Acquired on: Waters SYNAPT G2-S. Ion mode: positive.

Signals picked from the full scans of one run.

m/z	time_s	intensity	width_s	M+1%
306.042	778	4.3e2	45	-
217.101	778	3.4e2	32	-
190.142	778	3.3e2	8	-
171.057	778	3.1e2	19	-
745.347	778	3.0e2	20	-
834.240	780	5.7e2	9	-
349.325	780	2.9e2	10	-
644.485	780	2.8e2	15	-
420.235	781	3.8e2	35	-
126.076	781	2.7e2	9	-
236.146	784	3.9e2	55	-
295.174	784	3.1e2	11	-
311.128	785	3.1e2	10	-
577.363	786	2.9e2	8	-
741.856	786	2.8e2	12	-
133.084	787	3.2e2	9	-
328.353	788	4.1e2	28	-
848.407	789	2.8e2	15	-
765.626	790	5.8e2	13	-
666.583	790	4.1e2	8	-
231.027	790	3.5e2	15	-
403.148	792	3.7e2	14	-
268.261	792	3.2e2	17	-
378.093	792	3.1e2	9	-
322.163	793	5.0e2	17	-
232.063	793	4.9e2	14	-
572.228	793	4.2e2	14	-
348.082	793	4.1e2	25	-
416.108	793	3.9e2	23	-
429.233	793	3.5e2	28	-
122.058	793	3.4e2	39	-
306.041	793	3.0e2	8	-
365.105	793	2.8e2	13	-
132.100	794	5.8e2	25	-
588.201	794	4.1e2	18	-
272.091	794	3.5e2	25	-
318.093	794	3.4e2	47	-
361.084	794	3.3e2	10	-
253.115	794	3.2e2	37	-
309.038	794	3.0e2	7	-
185.061	795	3.7e2	12	-
537.158	795	3.4e2	30	-
308.182	795	3.3e2	26	-
299.109	795	3.2e2	8	-
292.121	795	2.9e2	12	-
405.097	795	2.8e2	19	-
373.064	796	5.3e2	13	-
347.070	796	3.4e2	10	-
615.199	796	3.2e2	28	-
490.155	796	2.8e2	11	-
387.090	797	5.8e2	19	-
613.179	797	5.2e2	23	-
349.132	797	3.6e2	10	-
471.111	797	3.1e2	9	-
354.279	797	2.8e2	14	-
472.165	798	5.8e2	23	-
374.335	798	3.2e2	34	-
417.161	798	3.0e2	22	-
674.306	798	2.8e2	20	-
778.639	799	3.2e2	10	-
352.124	800	4.4e2	23	-
792.662	800	3.3e2	15	-
172.040	800	2.9e2	11	-
349.323	800	2.8e2	19	-
373.133	801	5.6e2	14	-
303.101	801	4.6e2	5	-
506.271	801	4.3e2	21	-
158.949	801	3.1e2	45	-
357.094	801	2.7e2	14	-
299.105	802	4.9e2	38	-
474.130	802	4.6e2	21	-
352.119	802	4.3e2	15	-
468.381	802	4.0e2	17	-
319.126	802	3.9e2	25	-
532.234	802	3.9e2	46	-
572.224	802	3.4e2	21	-
351.110	803	5.4e2	16	-
448.126	803	4.4e2	26	-
116.069	803	3.4e2	51	-
300.212	803	3.1e2	35	-
277.066	804	4.0e2	14	-
279.096	804	3.8e2	11	-
251.097	804	3.6e2	18	-
296.290	804	3.5e2	60	-
373.064	805	4.4e2	8	-
420.237	805	4.0e2	11	-
229.045	805	3.8e2	11	-
291.080	805	3.6e2	13	-
311.128	806	4.3e2	20	-
404.098	806	3.5e2	13	-
186.071	806	3.2e2	19	-
603.272	806	3.2e2	15	-
180.059	806	2.9e2	12	-
329.099	808	5.0e2	17	-
332.051	808	4.1e2	10	-
210.068	809	3.5e2	5	-
180.103	809	2.8e2	5	-
688.192	811	5.2e2	17	-
322.163	812	3.3e2	12	-
260.088	815	2.8e2	16	-
333.058	816	2.8e2	9	-
526.422	817	4.3e2	31	-
247.037	818	4.7e2	52	-
487.503	818	3.4e2	7	-
338.159	818	3.4e2	8	-
401.124	819	3.5e2	12	-
688.196	820	2.8e2	9	-
166.083	821	2.8e2	15	-
136.060	824	4.4e2	25	-
415.074	824	3.2e2	8	-
416.127	824	2.7e2	17	-
212.234	825	5.8e2	20	-
311.130	825	4.1e2	23	-
351.109	825	3.4e2	6	-
199.105	825	3.1e2	22	-
236.144	825	3.0e2	8	-
468.381	825	3.0e2	31	-
345.110	825	2.9e2	16	-
361.122	826	4.9e2	13	-
681.564	826	4.8e2	7	-
458.157	826	3.4e2	22	-
303.082	826	3.3e2	7	-
268.260	826	3.2e2	22	-
331.094	826	3.0e2	12	-
580.285	826	2.8e2	24	-
723.647	827	3.8e2	9	-
337.229	827	3.4e2	6	-
164.090	827	3.0e2	13	-
332.183	828	4.2e2	32	-
544.167	828	3.7e2	7	-
305.060	828	3.4e2	20	-
332.301	828	3.1e2	22	-
432.102	828	2.9e2	13	-
236.089	828	2.9e2	16	-
352.107	828	2.9e2	7	-
349.323	828	2.8e2	17	-
313.065	828	2.8e2	14	-
332.060	829	5.0e2	17	-
600.459	829	3.3e2	35	-
332.055	830	5.1e2	29	-
413.260	830	4.8e2	25	-
309.039	830	4.1e2	45	-
303.079	830	4.0e2	5	-
306.043	830	3.3e2	19	-
644.484	830	3.0e2	8	-
230.044	830	2.9e2	20	-
371.118	831	5.9e2	14	-
259.057	831	4.6e2	21	-
361.068	831	4.1e2	10	-
361.116	831	4.0e2	8	-
337.137	831	4.0e2	11	-
328.353	831	3.8e2	24	-
329.100	831	3.7e2	24	-
388.120	831	3.5e2	17	-
348.081	831	3.5e2	18	-
701.304	831	3.4e2	5	-
361.084	831	3.4e2	8	-
307.039	831	3.2e2	12	-
417.102	832	4.8e2	23	-
705.118	832	3.9e2	14	-
265.023	832	3.8e2	54	-
418.104	832	3.0e2	9	-
408.175	833	5.0e2	18	-
613.165	833	4.3e2	19	-
528.506	833	4.1e2	23	-
208.095	833	3.6e2	26	-
351.110	833	3.5e2	20	-
488.141	833	3.0e2	10	-
695.618	835	4.6e2	26	-
263.096	835	4.5e2	5	-
333.052	835	3.9e2	21	-
331.096	835	3.6e2	11	-
309.141	835	3.4e2	14	-
312.358	835	3.1e2	10	-
322.163	835	3.0e2	33	-
363.304	835	2.9e2	9	-
280.116	835	2.7e2	8	-
681.567	836	5.5e2	9	-
311.166	836	3.2e2	16	-
363.367	836	3.2e2	22	-
299.106	837	5.5e2	4	-
460.470	837	5.2e2	16	-
766.632	837	4.9e2	20	-
389.105	837	4.2e2	17	-
361.062	837	3.4e2	11	-
401.210	837	3.2e2	21	-
482.396	837	2.9e2	25	-
530.520	838	5.7e2	9	-
793.660	838	5.6e2	28	-
303.083	838	4.4e2	28	-
306.302	838	4.4e2	32	-
416.106	838	4.3e2	16	-
782.140	838	4.3e2	11	47
286.067	839	5.2e2	21	-
723.650	839	3.1e2	9	-
432.171	840	3.9e2	46	-
170.127	840	3.4e2	20	-
348.084	840	3.2e2	16	-
397.135	841	3.1e2	8	-
404.205	841	2.9e2	7	-
738.621	842	5.2e2	9	64
387.092	842	4.9e2	28	-
394.434	842	4.6e2	18	-
258.075	842	3.6e2	26	-
415.076	842	3.2e2	11	-
212.848	843	4.0e2	23	-
152.068	843	3.7e2	49	-
766.505	844	5.5e2	15	-
727.553	844	5.3e2	11	-
400.134	844	4.5e2	17	-
324.181	844	4.5e2	8	-
236.086	844	3.6e2	16	-
388.116	844	3.1e2	13	-
232.063	845	5.6e2	25	-
415.145	845	5.0e2	18	-
417.031	845	4.2e2	8	-
417.105	845	4.2e2	24	-
361.140	845	3.4e2	7	-
276.103	845	3.2e2	21	-
570.447	845	3.0e2	14	-
190.998	845	2.9e2	20	-
414.162	847	5.7e2	52	-
272.090	847	5.1e2	9	-
180.100	847	4.3e2	12	-
728.562	847	4.1e2	23	-
351.086	847	3.7e2	6	-
785.605	847	3.7e2	12	-
744.582	848	5.5e2	15	60
727.558	848	5.1e2	21	-
818.204	848	3.6e2	6	-
408.357	848	3.1e2	14	-
707.122	848	2.9e2	22	-
180.060	849	3.8e2	14	-
706.120	849	3.1e2	20	-
337.229	849	2.8e2	17	-
308.183	849	2.7e2	18	-
441.291	849	2.7e2	11	-
223.060	850	5.3e2	36	-
800.247	850	3.5e2	14	-
327.377	850	3.4e2	11	-
377.087	850	3.3e2	6	-
191.070	850	3.0e2	8	-
528.502	851	4.6e2	10	-
528.191	851	3.3e2	19	-
305.060	851	2.9e2	16	-
801.612	852	3.6e2	9	-
290.069	853	5.2e2	46	-
368.418	853	4.8e2	25	-
265.019	853	4.7e2	5	-
802.627	853	4.6e2	23	-
217.101	853	3.5e2	40	-
543.560	854	5.3e2	24	-
333.052	854	3.7e2	20	-
197.078	854	3.7e2	27	-
431.079	855	5.3e2	39	-
766.522	855	4.1e2	8	-
371.059	855	4.0e2	30	-
675.558	855	3.1e2	14	-
807.705	855	3.0e2	12	-
286.069	856	5.7e2	7	-
577.115	856	4.3e2	18	-
276.104	856	4.1e2	13	-
258.075	856	3.7e2	30	-
364.137	856	3.3e2	28	-
693.601	857	5.2e2	6	-
283.048	857	4.1e2	9	-
814.628	857	4.1e2	5	-
797.723	857	3.7e2	8	-
789.614	857	3.6e2	17	-
277.112	857	3.6e2	10	-
363.366	857	3.3e2	10	-
151.113	857	3.2e2	31	-
797.647	857	3.2e2	25	-
631.557	857	3.0e2	9	-
313.155	857	2.9e2	6	-
209.008	859	5.7e2	39	-
325.981	859	3.2e2	12	-
740.664	859	3.0e2	19	-
659.583	859	3.0e2	6	-
312.357	859	3.0e2	10	-
800.578	860	4.4e2	22	-
495.432	860	3.9e2	13	-
750.542	860	3.9e2	26	-
842.651	860	3.6e2	8	-
767.517	860	3.1e2	21	-
357.092	860	2.9e2	16	-
783.714	861	5.4e2	26	-
800.615	861	5.1e2	31	-
474.995	861	4.9e2	38	-
796.735	861	4.4e2	7	-
839.699	861	4.3e2	19	-
689.575	861	3.8e2	18	-
248.055	861	3.3e2	14	-
785.598	861	3.2e2	6	-
268.992	861	3.0e2	7	-
505.097	862	5.3e2	44	-
808.715	862	5.2e2	5	-
162.089	862	2.9e2	13	-
766.677	863	5.4e2	24	-
338.157	863	4.3e2	41	-
761.589	863	4.3e2	22	-
778.675	863	3.7e2	10	-
703.590	863	3.6e2	7	-
208.029	863	3.6e2	12	-
826.690	863	3.3e2	25	-
811.669	863	3.2e2	11	-
846.682	863	3.1e2	6	-
773.594	863	2.9e2	12	-
570.448	864	4.6e2	16	-
819.711	864	4.2e2	9	-
357.069	864	3.9e2	8	-
544.163	864	3.2e2	19	-
269.974	864	2.9e2	10	-
687.616	864	2.8e2	22	-
401.979	865	4.4e2	31	-
814.685	865	4.2e2	26	-
181.168	865	3.4e2	18	-
792.649	865	3.4e2	4	-
839.642	865	3.2e2	11	-
754.679	866	5.4e2	18	-
765.632	866	5.2e2	30	-
775.611	866	4.5e2	26	-
790.628	866	4.2e2	27	-
785.651	866	3.9e2	17	-
815.601	866	3.8e2	26	-
818.715	866	3.7e2	18	-
765.502	866	3.3e2	8	-
280.114	866	3.2e2	11	-
807.717	867	5.3e2	15	-
801.235	867	4.9e2	31	-
291.992	867	4.6e2	8	-
788.608	867	3.9e2	19	-
773.649	867	3.9e2	21	-
701.630	867	3.2e2	9	-
825.622	867	2.8e2	9	-
792.697	868	5.6e2	13	-
818.705	868	5.2e2	19	-
291.989	868	4.7e2	26	-
814.625	868	4.1e2	10	-
286.985	868	3.5e2	32	-
265.016	868	3.2e2	37	-
324.179	868	3.2e2	13	-
229.049	868	3.0e2	8	-
825.681	869	5.5e2	22	-
549.479	869	4.7e2	31	-
222.071	869	4.6e2	17	-
668.607	869	4.4e2	19	-
337.230	869	3.5e2	12	-
336.146	869	3.4e2	11	-
739.616	869	2.7e2	11	-
832.727	870	5.8e2	12	-
801.682	870	5.8e2	17	-
846.739	870	5.6e2	27	69
343.987	870	4.8e2	32	-
831.682	870	4.5e2	12	-
769.698	870	4.5e2	29	-
509.449	870	3.8e2	27	-
490.047	870	3.5e2	49	-
744.546	870	3.4e2	29	-
328.958	870	3.4e2	42	-
800.669	870	3.3e2	31	-
552.499	870	3.1e2	12	-
825.766	871	5.5e2	13	-
801.614	871	5.4e2	28	60
841.715	871	4.7e2	37	-
332.058	871	4.3e2	28	-
550.482	873	3.2e2	16	-
373.136	873	2.9e2	17	-
780.704	874	4.0e2	17	-
474.458	874	3.7e2	22	-
135.079	874	2.7e2	14	-
577.118	875	5.4e2	65	52
664.450	875	4.5e2	13	-
404.092	875	4.5e2	33	-
577.509	875	4.3e2	26	-
695.620	875	3.7e2	38	-
842.713	875	3.4e2	18	-
849.773	875	3.3e2	10	-
760.583	875	2.9e2	9	-
764.618	876	5.5e2	10	-
804.645	876	5.0e2	20	-
668.609	876	4.3e2	20	-
316.085	876	3.9e2	31	-
833.728	876	3.8e2	13	-
185.060	876	3.8e2	28	-
652.560	876	3.8e2	54	-
710.196	876	3.5e2	51	-
415.077	876	3.4e2	7	-
166.083	876	3.3e2	22	-
445.113	876	3.0e2	24	-
482.397	877	4.4e2	26	-
789.631	877	3.8e2	11	-
163.073	877	3.5e2	25	-
553.632	877	3.4e2	23	-
565.510	877	3.3e2	5	-
229.047	877	3.3e2	6	-
801.677	878	5.7e2	18	-
248.056	878	3.8e2	35	-
228.101	878	3.5e2	11	-
407.332	878	3.4e2	5	-
